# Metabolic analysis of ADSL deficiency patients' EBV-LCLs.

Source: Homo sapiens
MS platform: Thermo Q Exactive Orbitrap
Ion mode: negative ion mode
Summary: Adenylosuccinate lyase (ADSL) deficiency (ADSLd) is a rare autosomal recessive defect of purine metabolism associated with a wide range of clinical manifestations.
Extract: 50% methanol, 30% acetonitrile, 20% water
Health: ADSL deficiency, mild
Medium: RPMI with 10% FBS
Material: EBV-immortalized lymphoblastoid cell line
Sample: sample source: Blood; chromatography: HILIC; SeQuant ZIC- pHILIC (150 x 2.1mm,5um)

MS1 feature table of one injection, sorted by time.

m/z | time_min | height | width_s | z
78.919 | 0.18 | 2.1e5 | 25 | -
103.999 | 0.20 | 5.2e5 | 10 | -
86.000 | 0.23 | 1.5e5 | 41 | -
102.056 | 0.25 | 4.9e5 | 11 | -
125.900 | 0.25 | 9.6e4 | 41 | -
154.943 | 0.25 | 6.7e4 | 24 | -
129.092 | 0.29 | 6.6e5 | 46 | -
73.030 | 0.29 | 4.8e5 | 29 | -
142.051 | 0.29 | 1.1e5 | 8 | -
130.931 | 0.29 | 1.0e5 | 44 | -
116.934 | 0.35 | 5.0e4 | 61 | -
123.902 | 0.37 | 3.0e5 | 43 | -
102.056 | 0.42 | 4.9e5 | 11 | -
142.051 | 0.42 | 1.1e5 | 8 | -
219.167 | 0.54 | 8.1e4 | 11 | -
219.143 | 0.54 | 6.2e4 | 37 | -
93.010 | 0.56 | 2.5e5 | 36 | -
80.012 | 0.58 | 3.7e5 | 8 | -
80.917 | 0.58 | 2.1e5 | 33 | -
76.970 | 0.61 | 2.0e5 | 18 | -
142.051 | 0.61 | 1.1e5 | 10 | -
328.880 | 0.63 | 5.8e4 | 17 | -
89.025 | 0.71 | 6.4e5 | 24 | -
73.030 | 0.71 | 4.5e5 | 20 | -
156.943 | 0.75 | 9.2e4 | 43 | -
219.190 | 0.82 | 5.4e4 | 36 | -
76.970 | 0.84 | 2.1e5 | 11 | -
102.056 | 0.88 | 5.0e5 | 6 | -
110.000 | 0.90 | 1.1e5 | 65 | -
156.943 | 0.90 | 6.9e4 | 19 | -
107.934 | 0.97 | 1.8e5 | 68 | -
78.919 | 1.01 | 2.4e5 | 25 | -
171.848 | 1.01 | 7.4e4 | 60 | -
178.815 | 1.01 | 7.3e4 | 67 | -
222.765 | 1.03 | 8.2e4 | 65 | -
94.993 | 1.05 | 4.8e4 | 11 | -
219.161 | 1.05 | 4.8e4 | 17 | -
176.817 | 1.09 | 5.0e4 | 43 | -
219.140 | 1.09 | 4.8e4 | 30 | -
103.999 | 1.11 | 5.5e5 | 58 | -
105.936 | 1.16 | 3.6e5 | 71 | -
214.833 | 1.16 | 5.4e4 | 33 | -
175.061 | 1.20 | 7.7e4 | 16 | -
386.183 | 1.20 | 7.2e4 | 9 | -
242.104 | 1.20 | 5.1e4 | 30 | -
814.562 | 1.22 | 4.5e5 | 10 | 1
305.176 | 1.22 | 6.6e4 | 11 | -
147.030 | 1.22 | 6.3e4 | 30 | -
219.207 | 1.22 | 6.3e4 | 20 | -
245.103 | 1.22 | 5.2e4 | 29 | -
244.119 | 1.22 | 5.1e4 | 10 | -
328.156 | 1.22 | 5.1e4 | 5 | -
812.547 | 1.24 | 5.3e5 | 9 | 1
863.566 | 1.24 | 5.1e5 | 9 | 1
773.535 | 1.24 | 4.5e5 | 10 | -
810.530 | 1.24 | 3.3e5 | 8 | 1
840.577 | 1.24 | 2.0e5 | 9 | 1
833.520 | 1.24 | 2.0e5 | 8 | -
489.278 | 1.24 | 1.9e5 | 8 | 1
666.061 | 1.24 | 1.8e5 | 9 | 1
745.505 | 1.24 | 1.8e5 | 9 | -
857.521 | 1.24 | 1.7e5 | 9 | 1
465.305 | 1.24 | 1.6e5 | 9 | -
535.284 | 1.24 | 1.5e5 | 8 | -
134.895 | 1.24 | 1.5e5 | 16 | -
719.489 | 1.24 | 1.4e5 | 8 | -
771.519 | 1.24 | 1.1e5 | 6 | -
832.514 | 1.24 | 1.1e5 | 6 | -
721.504 | 1.24 | 7.3e4 | 8 | -
797.535 | 1.24 | 7.1e4 | 6 | -
425.259 | 1.26 | 6.0e5 | 10 | 1
774.544 | 1.26 | 4.0e5 | 15 | -
775.551 | 1.26 | 3.7e5 | 15 | 1
859.536 | 1.26 | 2.8e5 | 10 | 1
421.227 | 1.26 | 2.7e5 | 9 | -
673.483 | 1.26 | 2.6e5 | 21 | 1
513.310 | 1.26 | 1.9e5 | 10 | -
279.163 | 1.26 | 1.5e5 | 12 | -
732.483 | 1.26 | 1.4e5 | 9 | -
842.594 | 1.26 | 1.3e5 | 8 | -
557.337 | 1.26 | 1.3e5 | 8 | -
383.353 | 1.26 | 1.2e5 | 9 | -
647.467 | 1.26 | 1.2e5 | 19 | -
393.769 | 1.26 | 9.4e4 | 11 | 2
401.201 | 1.26 | 8.9e4 | 9 | -
365.237 | 1.26 | 7.9e4 | 6 | -
255.124 | 1.26 | 6.1e4 | 11 | -
764.522 | 1.28 | 4.2e5 | 11 | 1
768.558 | 1.28 | 3.6e5 | 16 | 1
528.417 | 1.28 | 3.3e5 | 11 | 1
469.284 | 1.28 | 3.2e5 | 10 | -
313.079 | 1.28 | 2.1e5 | 15 | -
305.216 | 1.28 | 2.0e5 | 11 | -
333.208 | 1.28 | 1.5e5 | 9 | -
758.499 | 1.28 | 1.5e5 | 11 | 1
387.185 | 1.28 | 1.4e5 | 10 | -
373.169 | 1.28 | 1.3e5 | 6 | -
349.242 | 1.28 | 1.3e5 | 9 | -
529.306 | 1.28 | 1.2e5 | 10 | -
355.322 | 1.28 | 1.2e5 | 7 | -
